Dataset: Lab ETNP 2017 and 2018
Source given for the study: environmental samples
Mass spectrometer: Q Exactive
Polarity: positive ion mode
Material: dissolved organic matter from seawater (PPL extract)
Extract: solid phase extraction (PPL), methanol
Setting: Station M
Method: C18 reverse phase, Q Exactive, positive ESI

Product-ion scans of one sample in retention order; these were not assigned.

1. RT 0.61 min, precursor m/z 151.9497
79.0180 4
87.9937 5
88.0233 16
100.0246 7
101.0253 23
105.0035 8
106.0043 15
107.9600 100
111.0096 5
119.0360 9
124.0146 4
128.0194 11
129.0205 56
147.0315 10

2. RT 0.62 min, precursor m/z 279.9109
80.9482 70
82.9452 100
84.0394 14
104.1074 30
158.0066 19
164.0295 42
219.0577 45
220.0615 89
221.0190 46
260.7974 16

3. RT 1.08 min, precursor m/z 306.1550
85.0284 7
87.0443 43
88.0759 8
94.0653 8
98.0602 16
126.0913 6
127.0387 5
130.0865 100
139.0389 6
204.1225 6
256.1178 9
274.1301 10
288.1450 21
306.1576 94

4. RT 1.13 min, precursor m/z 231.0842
81.0339 2
83.0495 2
86.0602 2
99.0442 2
111.0445 2
118.0866 2
130.0864 2
139.0394 2
144.0811 4
155.0341 2
213.1257 3
214.0876 2
214.1231 2
231.0845 100

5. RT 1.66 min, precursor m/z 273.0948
100.1123 3
120.0811 2
125.0605 2
136.0757 2
138.0548 2
163.0751 2
195.1131 2
208.9552 3
209.0807 2
213.1232 2
241.1184 3
255.0806 2
255.1379 3
273.0942 100

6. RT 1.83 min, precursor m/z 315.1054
84.0808 2
94.0723 1
119.0394 1
161.0937 1
163.0756 1
173.0957 1
182.0808 1
226.0692 3
239.1450 1
255.1357 1
297.1139 2
297.1463 2
315.1053 100

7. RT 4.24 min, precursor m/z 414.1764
273.1125 38
287.1284 30
301.1075 48
315.1232 29
319.1188 42
333.1342 42
336.1085 30
347.1135 38
351.1454 36
361.1289 44
365.1266 30
379.0955 36
379.1402 100
397.1539 65

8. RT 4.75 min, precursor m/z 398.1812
303.1234 44
306.0983 37
306.1349 32
320.1143 52
338.1248 35
345.1344 33
348.1071 44
349.1306 38
363.1454 100
366.1154 65
366.1607 34
380.1732 33
381.1591 73
398.1782 70

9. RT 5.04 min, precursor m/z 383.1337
201.0916 62
203.1064 63
217.0861 73
231.1004 76
245.0804 69
259.0956 94
277.1083 72
287.0923 80
287.1285 83
305.1035 100
309.1070 65
333.0981 64
351.1101 77
351.1591 75

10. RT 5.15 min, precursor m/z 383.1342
213.0918 24
217.0864 26
227.1073 23
231.1016 27
245.0801 25
245.1174 26
259.0967 28
259.1331 23
287.1281 33
305.1032 41
333.1356 23
351.1096 27
351.1538 31
383.1313 100

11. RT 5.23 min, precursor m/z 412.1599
299.1281 69
320.1150 60
334.1306 85
349.1269 52
352.1399 55
359.1497 61
362.1251 60
363.1049 54
377.1223 80
377.1608 96
380.1324 100
394.1477 55
395.1344 58
395.1788 71

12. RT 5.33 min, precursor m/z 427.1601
203.1068 20
229.0862 24
243.1019 25
271.0961 27
285.1123 20
289.1067 22
299.0915 21
303.1226 26
317.1024 24
331.1175 33
349.1290 28
377.1221 24
395.1386 28
427.1563 100

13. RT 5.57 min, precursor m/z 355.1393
175.0757 70
189.0913 71
203.0703 58
203.1065 55
217.0865 100
231.1021 78
235.0959 64
245.0806 69
249.1116 62
259.0969 68
263.0899 77
277.1078 100
305.1028 62
323.1166 55

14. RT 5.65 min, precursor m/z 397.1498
105.0701 31
118.0500 37
119.0856 23
213.0917 23
231.1020 28
259.0975 37
273.1132 34
287.0922 30
301.1077 31
319.1189 34
347.1107 27
365.1234 31
379.1356 23
397.1467 100

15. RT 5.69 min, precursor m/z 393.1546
86.0967 29
227.1063 16
255.1021 16
269.1181 17
273.1135 15
297.1126 15
301.1102 14
315.1244 22
333.1388 16
343.1209 17
361.1346 22
361.1747 16
375.1419 17
393.1547 100

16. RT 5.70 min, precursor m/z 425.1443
227.1068 68
259.0960 72
269.1179 71
287.0924 69
287.1290 70
301.1087 66
301.1446 71
315.1244 63
329.1393 76
347.1131 100
347.1509 68
375.1488 70
393.1217 61
393.1677 75

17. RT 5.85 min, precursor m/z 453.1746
255.1026 11
269.1180 11
283.0972 10
297.1130 14
301.1085 11
315.1242 14
325.1087 10
343.1195 12
357.1340 13
361.1292 12
375.1479 15
403.1412 15
421.1568 15
453.1805 100

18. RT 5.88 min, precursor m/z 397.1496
213.0919 26
215.1073 25
231.1015 33
241.0874 27
245.0811 26
259.0964 35
273.1118 36
287.0912 34
301.1066 26
305.1028 30
319.1171 39
347.1129 31
365.1211 27
397.1464 100

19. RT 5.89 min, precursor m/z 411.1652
213.0917 74
227.1072 73
231.1013 67
245.1172 68
255.1020 83
259.0965 66
273.1128 100
287.1285 89
301.1076 83
315.1233 92
319.1197 81
333.1340 99
361.1294 77
379.1405 82

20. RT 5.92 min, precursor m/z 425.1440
227.1071 85
241.0863 100
241.1232 78
255.1016 86
269.1174 98
273.1132 97
287.0922 90
287.1284 78
301.1080 75
315.1236 96
329.1392 92
347.1510 85
375.1482 86
393.1663 88

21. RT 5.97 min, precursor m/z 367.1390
173.0964 19
201.0911 21
215.1066 17
229.0863 23
229.1221 21
243.1023 20
247.0963 19
261.1127 19
271.1320 18
289.1064 31
289.1425 23
307.1178 21
335.1098 18
367.1359 100

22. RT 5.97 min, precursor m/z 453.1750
227.1079 62
241.1231 71
255.1019 67
269.1178 74
283.0974 71
297.1127 89
315.1237 87
329.1395 72
343.1189 100
357.1340 96
361.1311 63
375.1463 93
403.1390 75
421.1544 96

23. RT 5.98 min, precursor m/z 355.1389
173.0962 52
189.0911 70
203.0705 58
203.1070 64
217.0864 86
231.1022 76
235.0965 61
245.0809 78
249.1128 60
259.0967 63
263.0901 84
277.1078 100
305.1028 70
323.1141 56

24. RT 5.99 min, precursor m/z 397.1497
217.0862 23
231.1018 26
241.0867 24
259.0961 36
273.1113 30
277.1068 22
287.0908 30
291.1223 22
301.1065 22
305.1020 23
319.1167 35
337.1277 23
365.1246 26
397.1458 100

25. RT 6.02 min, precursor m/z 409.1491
185.0966 13
243.1019 14
257.1175 14
271.0964 17
271.1326 14
285.1121 13
313.1070 13
313.1438 13
317.1028 13
331.1174 19
349.1284 14
377.1251 17
377.1664 14
409.1471 100

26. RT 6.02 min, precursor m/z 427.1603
201.0918 41
215.1069 39
229.0866 49
243.1020 54
271.0971 59
289.1075 58
299.0920 41
303.1234 47
317.1028 63
331.1183 57
349.1291 63
377.1198 46
395.1330 40
427.1545 100

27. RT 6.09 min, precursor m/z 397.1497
217.0862 24
227.1070 20
231.1019 27
241.0870 23
259.0958 35
273.1116 25
277.1067 20
287.0907 30
287.1269 22
301.1062 23
305.1016 23
319.1168 37
365.1212 32
397.1460 100

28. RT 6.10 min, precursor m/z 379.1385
213.0915 13
227.1069 13
241.0859 12
241.1229 13
273.1121 12
283.1327 12
287.1282 12
301.1067 16
301.1431 18
329.1383 11
347.1145 16
347.1537 12
361.1673 16
379.1359 100

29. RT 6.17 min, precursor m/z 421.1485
255.1004 7
269.1168 8
283.1319 8
311.1269 7
315.1222 8
325.1425 8
343.1165 11
343.1541 9
361.1266 8
371.1533 8
389.1208 12
389.1715 9
403.1835 7
421.1453 100

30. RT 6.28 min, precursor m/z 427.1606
201.0916 65
229.0867 71
243.1020 77
257.0810 70
257.1179 64
271.0969 85
289.1078 96
303.1231 62
317.1024 100
317.1390 61
331.1186 70
335.1103 61
349.1293 99
395.1316 56

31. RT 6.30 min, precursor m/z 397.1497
213.0917 24
231.1021 28
245.0812 23
259.0957 34
259.1319 22
273.1115 27
277.1065 22
287.0904 30
301.1428 27
305.1013 26
319.1167 34
347.1119 22
365.1204 33
397.1458 100

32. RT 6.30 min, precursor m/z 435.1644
241.1221 7
255.1005 7
269.1176 8
297.1126 10
311.1282 6
325.1080 8
329.1397 8
339.1234 6
357.1341 9
375.1437 7
385.1238 6
403.1402 12
417.1486 9
435.1688 100

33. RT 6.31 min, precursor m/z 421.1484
255.1018 8
269.1156 8
283.1333 9
315.1216 9
325.1417 8
329.1370 8
343.1153 9
343.1525 11
361.1270 9
371.1523 8
389.1196 9
389.1690 9
403.1817 10
421.1440 100

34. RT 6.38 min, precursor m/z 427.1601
215.1077 69
229.0864 71
243.1021 79
257.0813 75
257.1172 64
271.0970 100
271.1330 69
289.1076 95
299.1285 67
303.1231 87
317.1025 99
317.1388 72
335.1137 75
349.1290 84

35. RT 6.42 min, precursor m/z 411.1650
213.0916 31
231.1020 32
245.1177 36
255.1020 35
259.0971 39
273.1125 47
287.1282 35
301.1074 50
315.1230 33
319.1183 36
333.1341 47
361.1290 33
379.1400 36
411.1683 100

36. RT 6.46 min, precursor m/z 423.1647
81.0337 30
141.0548 24
175.0079 23
215.1069 15
225.0925 13
239.1072 14
257.1178 16
285.1127 18
299.1284 18
313.1079 21
331.1190 17
345.1340 22
391.1384 22
423.1689 100

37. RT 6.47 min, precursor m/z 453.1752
255.1032 25
269.1178 23
283.0973 22
297.1128 33
301.1079 24
315.1233 30
325.1071 22
329.1389 24
343.1181 35
357.1332 25
361.1300 27
375.1436 31
421.1534 37
453.1800 100

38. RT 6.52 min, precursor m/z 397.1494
217.0862 21
227.1070 20
231.1017 27
245.0811 22
245.1175 21
259.0957 34
273.1114 22
287.0906 29
287.1269 24
291.1220 23
305.1013 26
319.1168 32
365.1179 23
397.1456 100

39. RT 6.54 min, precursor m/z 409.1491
243.1020 16
257.1176 15
271.0955 16
271.1317 14
285.1115 14
285.1473 13
289.1062 12
299.1271 12
313.1424 14
331.1161 18
331.1538 15
359.1483 13
377.1219 16
409.1450 100

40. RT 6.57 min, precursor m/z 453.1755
255.1017 72
269.1179 69
283.0970 83
287.1281 60
297.1130 75
301.1077 55
315.1239 74
329.1391 62
343.1180 100
357.1335 61
361.1270 62
375.1446 91
403.1353 62
421.1486 78

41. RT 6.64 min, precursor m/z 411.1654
213.0922 35
227.1077 34
231.1019 34
245.1180 30
255.1024 34
273.1128 56
287.1289 34
301.1076 44
319.1190 37
333.1341 49
351.1455 30
361.1272 31
379.1373 33
411.1693 100

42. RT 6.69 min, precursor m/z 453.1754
227.1072 17
255.1025 16
269.1177 16
283.0975 17
287.1283 15
297.1126 22
315.1234 22
343.1183 18
357.1317 15
361.1259 16
375.1428 19
403.1376 16
421.1515 26
453.1801 100

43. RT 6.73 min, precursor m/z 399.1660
201.0914 85
215.1070 62
219.1018 57
229.0865 100
243.1022 74
247.0960 72
261.1129 100
271.0970 59
275.1286 54
289.1077 95
307.1184 67
321.1340 83
349.1287 56
367.1372 54

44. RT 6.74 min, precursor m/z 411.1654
213.0917 27
227.1074 27
231.1021 32
241.0865 29
245.1179 29
255.1024 27
273.1129 46
287.1283 30
301.1076 39
315.1234 29
319.1186 31
333.1343 41
379.1383 37
411.1685 100

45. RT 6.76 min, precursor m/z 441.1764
201.0914 61
243.1023 77
257.1176 62
271.0971 82
285.1131 74
289.1078 69
303.1234 100
313.1074 65
317.1026 60
331.1183 97
349.1271 65
363.1439 75
391.1365 65
441.1819 92

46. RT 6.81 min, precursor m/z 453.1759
227.1077 19
255.1020 22
269.1178 19
283.0970 20
297.1130 24
301.1079 19
315.1234 25
329.1394 21
343.1181 23
361.1254 17
375.1454 26
403.1357 20
421.1494 19
453.1802 100

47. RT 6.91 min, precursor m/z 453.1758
227.1074 14
255.1024 17
269.1180 16
283.0974 17
287.1287 14
297.1131 22
301.1081 17
315.1234 24
329.1389 16
343.1181 23
361.1260 15
375.1449 23
421.1495 21
453.1802 100

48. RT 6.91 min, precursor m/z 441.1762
229.0873 60
243.1023 76
257.1176 73
271.0971 95
285.1124 82
289.1075 70
299.0919 68
303.1234 100
313.1072 80
331.1183 96
345.1341 64
349.1289 70
363.1445 81
441.1795 96

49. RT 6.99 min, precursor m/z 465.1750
281.1177 7
295.0971 7
299.1291 6
309.1492 7
313.1443 7
327.1237 10
327.1599 6
341.1395 7
355.1165 8
373.1261 6
387.1403 6
405.1553 7
433.1478 11
465.1750 100

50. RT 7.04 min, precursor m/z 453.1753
213.0919 16
255.1022 18
269.1179 16
273.1133 16
283.0972 19
297.1128 19
301.1078 19
301.1440 15
315.1228 20
343.1181 21
361.1288 18
375.1404 17
421.1463 19
453.1793 100

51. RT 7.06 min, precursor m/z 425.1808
213.0919 51
227.1075 74
255.1023 56
269.1178 67
273.1129 56
287.1284 74
297.1126 52
315.1234 93
329.1389 55
333.1339 61
347.1495 80
375.1435 50
393.1576 51
425.1845 100

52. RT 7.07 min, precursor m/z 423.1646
243.1018 14
257.1177 13
267.1016 12
271.0965 12
285.1124 16
299.1283 12
303.1234 14
313.1072 15
313.1441 12
331.1183 16
345.1334 17
345.1704 11
391.1350 16
423.1627 100

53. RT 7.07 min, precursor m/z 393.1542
227.1074 15
241.1226 15
255.1014 18
255.1391 12
273.1119 15
283.1327 13
287.1274 16
301.1070 13
315.1221 19
315.1589 16
333.1335 13
343.1543 12
361.1246 15
393.1520 100

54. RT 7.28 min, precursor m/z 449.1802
269.1181 61
279.1379 52
283.1335 54
293.1182 63
297.1126 58
311.1281 93
329.1392 56
339.1233 58
343.1553 56
357.1318 64
371.1457 65
389.1592 66
399.1396 60
417.1557 100

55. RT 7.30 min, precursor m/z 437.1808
239.1077 81
253.1238 55
257.1171 56
267.1021 60
271.1338 61
281.1177 69
285.1127 72
299.1285 84
327.1231 100
341.1392 61
345.1341 75
359.1503 85
387.1417 59
405.1575 94

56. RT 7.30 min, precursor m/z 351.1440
157.1013 21
185.0966 17
203.1069 19
213.0916 22
231.1022 33
245.1177 21
259.0968 22
259.1329 16
273.1122 23
273.1483 29
291.1227 24
301.1436 18
319.1181 22
351.1416 100

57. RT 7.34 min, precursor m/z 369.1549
189.0912 59
203.1071 64
217.0865 77
231.1021 100
245.0814 53
245.1176 44
249.1118 46
259.0970 94
263.1287 44
277.1075 96
291.1231 96
309.1331 48
337.1277 72
369.1573 57

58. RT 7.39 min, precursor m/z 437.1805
239.1071 70
253.1234 54
257.1173 59
267.1022 59
271.1336 58
285.1127 72
299.1286 98
313.1445 60
327.1230 100
341.1389 55
345.1342 70
359.1498 84
377.1588 54
405.1544 97

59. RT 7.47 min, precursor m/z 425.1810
227.1074 80
241.1233 65
245.1179 67
255.1020 79
259.1333 58
269.1173 62
273.1125 83
287.1280 95
301.1073 71
315.1230 100
333.1339 82
347.1497 96
375.1447 62
393.1553 62

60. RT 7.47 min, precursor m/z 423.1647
243.1021 13
257.1178 14
271.0966 13
271.1331 12
285.1126 19
285.1485 13
313.1072 14
313.1440 14
331.1178 14
345.1339 13
345.1705 12
363.1415 13
391.1321 12
423.1628 100
